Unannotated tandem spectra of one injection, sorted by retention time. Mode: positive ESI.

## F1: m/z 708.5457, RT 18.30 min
125.0000 -> 12
184.0497 -> 16
184.0737 -> 999
185.0773 -> 258
186.0780 -> 117

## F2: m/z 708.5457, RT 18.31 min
184.0262 -> 999
185.0377 -> 308
186.0534 -> 108

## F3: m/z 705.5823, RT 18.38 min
91.1143 -> 20
141.8592 -> 27
161.8101 -> 35
184.0736 -> 999
185.0773 -> 263
186.0785 -> 147
250.9049 -> 24
512.8914 -> 24
643.0938 -> 24

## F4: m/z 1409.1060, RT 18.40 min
685.6836 -> 20
703.6117 -> 597
704.8666 -> 17
706.5588 -> 781
707.2214 -> 21
717.6279 -> 21
720.5815 -> 73
809.8038 -> 17
830.6240 -> 13
886.8346 -> 17
888.0413 -> 24
889.5771 -> 999
890.2092 -> 30
1349.9868 -> 18

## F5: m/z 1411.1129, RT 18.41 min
686.7166 -> 41
687.7619 -> 29
702.7507 -> 68
703.7064 -> 381
704.7049 -> 621
705.6923 -> 521
706.6573 -> 555
707.6783 -> 822
708.6562 -> 376
709.6968 -> 15
717.7058 -> 21
718.8981 -> 43
719.5605 -> 33
720.5862 -> 42
721.7096 -> 86
722.5626 -> 36
792.6927 -> 22
809.8483 -> 17
810.7015 -> 23
831.6595 -> 11
832.5676 -> 17
888.1130 -> 27
888.9408 -> 132
889.9332 -> 511
890.7399 -> 999
891.6918 -> 932
892.4093 -> 28
1352.1173 -> 21

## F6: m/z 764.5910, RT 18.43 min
184.0237 -> 905
245.1769 -> 13
339.3440 -> 16
480.4938 -> 20
482.3964 -> 14
524.3343 -> 44
577.7715 -> 33
578.6257 -> 36
579.5396 -> 181
623.4622 -> 999
624.2706 -> 16
703.6533 -> 25
705.3441 -> 28
706.5951 -> 512
720.7109 -> 12
721.4940 -> 16
726.5820 -> 18
733.9849 -> 45
734.7686 -> 71
746.6370 -> 187
747.6062 -> 15

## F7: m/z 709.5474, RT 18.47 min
104.1078 -> 15
184.0738 -> 999
185.0774 -> 375
186.0782 -> 328
187.0818 -> 52
452.3056 -> 10
526.5248 -> 29
650.5096 -> 48
709.5515 -> 11

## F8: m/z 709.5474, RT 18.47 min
184.0295 -> 999
185.0522 -> 413
186.0848 -> 382
187.0773 -> 48
470.4529 -> 11
650.5988 -> 135

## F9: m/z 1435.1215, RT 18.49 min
685.6107 -> 29
686.7652 -> 18
703.4819 -> 588
704.5619 -> 464
716.1996 -> 12
717.7051 -> 19
718.5934 -> 33
725.3981 -> 12
728.4604 -> 12
729.4536 -> 34
730.5959 -> 23
732.5209 -> 924
733.6205 -> 816
734.3318 -> 13
746.6459 -> 128
747.6486 -> 59
835.7328 -> 14
856.6898 -> 21
857.6808 -> 21
887.6439 -> 20
914.2369 -> 32
915.5881 -> 988
916.5834 -> 999
1069.4143 -> 22
1083.6724 -> 26
1376.0197 -> 19
1377.2139 -> 36
1418.0951 -> 19

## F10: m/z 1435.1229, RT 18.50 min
685.6284 -> 18
703.5289 -> 567
717.6815 -> 30
728.5414 -> 15
729.6182 -> 15
732.5666 -> 873
746.5907 -> 85
886.5220 -> 19
914.2419 -> 43
915.5786 -> 999
916.3260 -> 16

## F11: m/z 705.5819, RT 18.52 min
104.1072 -> 16
125.0002 -> 14
184.0736 -> 999
185.0773 -> 266
186.0781 -> 113

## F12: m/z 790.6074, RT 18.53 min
183.9933 -> 223
262.2312 -> 32
363.3622 -> 19
400.4226 -> 11
450.4428 -> 13
476.5364 -> 10
506.4744 -> 12
524.3565 -> 22
591.5275 -> 179
603.5923 -> 87
604.5683 -> 90
605.5515 -> 635
610.5605 -> 108
611.1881 -> 15
612.6722 -> 11
628.6125 -> 23
649.5017 -> 999
650.5529 -> 11
653.6319 -> 13
729.9885 -> 19
730.6390 -> 20
732.4891 -> 546
741.9927 -> 17
758.6168 -> 10
772.6738 -> 12
773.5849 -> 23

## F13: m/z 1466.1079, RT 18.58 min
732.6138 -> 679
733.6581 -> 999
734.6316 -> 551
746.0209 -> 12
746.6836 -> 86
747.6791 -> 131
748.6595 -> 74
915.8820 -> 32
916.8356 -> 55
917.7535 -> 38
1406.2974 -> 23
1407.1997 -> 47

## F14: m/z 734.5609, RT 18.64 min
184.0755 -> 999
185.0500 -> 277
186.0683 -> 115

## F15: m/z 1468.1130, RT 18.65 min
98.9843 -> 15
104.1071 -> 11
125.0001 -> 45
184.0490 -> 19
184.0738 -> 999
185.0773 -> 236
186.0782 -> 112
187.0819 -> 13
198.0890 -> 15
733.5583 -> 16
734.5634 -> 26
735.5598 -> 19

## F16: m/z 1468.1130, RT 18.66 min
478.5480 -> 11
732.6541 -> 409
733.6486 -> 873
734.6213 -> 999
735.6359 -> 824
736.6369 -> 257
737.8486 -> 14
746.7336 -> 40
747.7513 -> 120
748.6484 -> 145
749.7026 -> 106
750.6356 -> 44
818.9083 -> 23
820.7473 -> 23
916.5065 -> 23
917.6606 -> 106
918.7308 -> 74
919.7916 -> 31
1408.3114 -> 17
1409.3026 -> 118

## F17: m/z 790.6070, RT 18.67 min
184.0886 -> 391
184.8530 -> 11
280.7444 -> 13
363.3491 -> 12
524.4285 -> 27
591.6585 -> 21
603.6397 -> 21
605.0530 -> 30
605.7844 -> 126
610.6868 -> 10
617.6086 -> 17
649.7130 -> 186
731.4662 -> 32
732.6644 -> 999
733.5661 -> 14
773.7658 -> 11

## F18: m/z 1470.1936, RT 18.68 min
720.6098 -> 17
732.5276 -> 786
733.5411 -> 21
734.6139 -> 14
736.5757 -> 11
738.5405 -> 576
739.2312 -> 23
746.6724 -> 81
752.5791 -> 31
835.7133 -> 11
856.5598 -> 14
914.2184 -> 41
915.5581 -> 999
916.3907 -> 32
921.8086 -> 11
1411.2844 -> 12

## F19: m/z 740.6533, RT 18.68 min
184.0447 -> 12
184.0488 -> 16
184.0738 -> 999
185.0774 -> 249
186.0782 -> 103

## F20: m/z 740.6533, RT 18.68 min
184.0231 -> 999
185.0152 -> 253
186.0663 -> 99
599.5856 -> 71
681.4223 -> 12
722.5605 -> 175
723.1712 -> 11
740.6431 -> 19

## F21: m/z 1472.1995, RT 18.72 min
721.4688 -> 28
722.8173 -> 11
731.4680 -> 13
732.5990 -> 573
733.6322 -> 862
734.7193 -> 509
735.6791 -> 24
738.6110 -> 359
739.6860 -> 600
740.7323 -> 368
746.7051 -> 33
747.7234 -> 71
748.7527 -> 42
752.7390 -> 23
753.8053 -> 31
754.6241 -> 16
817.9860 -> 13
835.8217 -> 17
856.5594 -> 13
857.6649 -> 11
914.3282 -> 20
915.6082 -> 451
916.6674 -> 999
917.6626 -> 609
918.6080 -> 26
922.7988 -> 16
923.7950 -> 26
1413.2101 -> 24
1454.1885 -> 10

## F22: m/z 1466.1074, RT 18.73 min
732.5565 -> 732
733.5659 -> 999
734.5546 -> 541
745.7972 -> 10
746.6383 -> 85
747.6461 -> 153
748.6406 -> 95
915.7213 -> 34
916.6899 -> 79
917.5715 -> 39
1407.0417 -> 45

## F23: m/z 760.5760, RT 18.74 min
125.0000 -> 14
146.9821 -> 26
184.0737 -> 999
185.0772 -> 231
186.0780 -> 77
577.5642 -> 187
701.5566 -> 105

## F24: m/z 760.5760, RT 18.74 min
184.0354 -> 578
185.0708 -> 129
186.0837 -> 38
577.6237 -> 29
701.5677 -> 999
702.5086 -> 10

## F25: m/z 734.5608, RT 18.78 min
184.0260 -> 999
185.0557 -> 267
186.0859 -> 130
477.4078 -> 11
482.4722 -> 64
496.3735 -> 11

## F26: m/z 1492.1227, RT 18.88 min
731.5911 -> 26
732.5752 -> 615
733.5833 -> 767
734.5894 -> 451
746.4404 -> 98
747.5778 -> 100
748.6348 -> 62
758.5966 -> 532
759.6025 -> 999
760.5947 -> 553
772.5506 -> 86
773.6058 -> 128
774.7084 -> 57
844.8013 -> 11
845.7450 -> 12
915.6902 -> 31
916.6532 -> 26
917.7225 -> 36
941.8103 -> 31
942.6277 -> 52
943.6533 -> 56
1432.1104 -> 32
1433.1432 -> 82

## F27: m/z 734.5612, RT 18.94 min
184.0275 -> 999
185.0559 -> 288
186.0552 -> 124
476.4731 -> 16
482.3782 -> 50

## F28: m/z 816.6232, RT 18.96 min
184.1405 -> 22
560.3777 -> 17
629.5221 -> 22
631.7059 -> 183
673.8687 -> 10
675.7770 -> 34
756.7263 -> 45
757.9361 -> 185
758.6765 -> 999
773.6867 -> 11

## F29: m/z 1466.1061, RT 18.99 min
732.5942 -> 715
733.5807 -> 999
734.5575 -> 535
746.5936 -> 91
747.5693 -> 178
748.6300 -> 76
857.5712 -> 16
915.7190 -> 34
916.6832 -> 84
917.7079 -> 30
1405.9806 -> 17
1407.0480 -> 63

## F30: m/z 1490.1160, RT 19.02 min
732.5551 -> 995
733.2181 -> 26
746.5992 -> 135
756.8806 -> 15
758.5726 -> 999
759.5356 -> 10
772.6165 -> 148
843.5814 -> 14
856.6783 -> 11
915.5385 -> 63
941.6073 -> 57
1431.2411 -> 57

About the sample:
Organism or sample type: Homo sapiens
MS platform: LTQ Orbitrap Velos
Study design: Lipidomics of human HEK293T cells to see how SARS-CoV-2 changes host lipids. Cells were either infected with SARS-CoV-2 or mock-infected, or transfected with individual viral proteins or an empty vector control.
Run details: strain: HEK293T; material: cells; treatment: viral protein NSP4 plasmid; time: 48 h
Title: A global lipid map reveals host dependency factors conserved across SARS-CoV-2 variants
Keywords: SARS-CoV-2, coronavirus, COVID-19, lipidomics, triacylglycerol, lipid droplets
